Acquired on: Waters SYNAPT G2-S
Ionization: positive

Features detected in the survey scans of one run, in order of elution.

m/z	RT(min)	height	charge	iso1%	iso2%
780.7922	3.28	8.9e3	-	-	-
241.1044	3.47	3.6e4	-	-	-
239.0886	3.47	6.6e3	-	-	-
273.1666	3.55	5.8e3	-	-	-
113.9637	3.75	8.6e3	-	-	-
512.5761	3.94	1.1e4	3	88	-
723.0523	4.22	1.0e4	-	-	-
185.1143	4.22	5.7e3	-	-	-
179.0636	4.35	6.3e3	-	-	-
255.1200	4.41	2.8e4	1	13	-
215.1275	4.41	7.8e3	1	13	-
755.3666	5.35	2.9e4	2	53	-
755.1161	5.35	1.7e4	2	134	-
195.9119	5.35	6.0e3	-	-	-
190.9331	5.35	5.9e3	-	-	-
268.9100	5.35	4.6e3	-	-	-
137.9875	5.56	6.4e3	-	-	-
763.3953	5.76	3.3e4	-	-	-
699.5513	5.82	7.3e3	-	-	-
715.0433	5.82	5.8e3	-	-	-
714.8715	5.96	5.1e3	3	113	-
748.3759	6.04	8.0e3	-	-	-
139.9880	6.04	5.5e3	-	-	-
805.4128	6.25	1.5e4	-	-	-
849.6504	6.25	9.1e3	-	-	-
847.6927	6.25	6.6e3	-	-	-
848.4210	6.25	3.9e3	-	-	-
841.5986	6.31	2.0e4	-	-	-
841.4326	6.31	1.6e4	-	-	-
821.4123	6.31	1.4e4	-	-	-
745.3873	6.31	8.0e3	-	-	-
849.7862	6.31	7.9e3	-	-	-
789.5207	6.31	3.8e3	-	-	-
846.2809	6.46	3.9e3	-	-	-
845.7878	6.54	4.1e4	1	16	56
845.9727	6.54	3.8e4	-	-	-
845.6078	6.54	3.1e4	-	-	-
846.0610	6.54	3.0e4	-	-	-
823.0098	6.69	3.9e4	1	26	-
848.0415	6.69	3.8e4	-	-	-
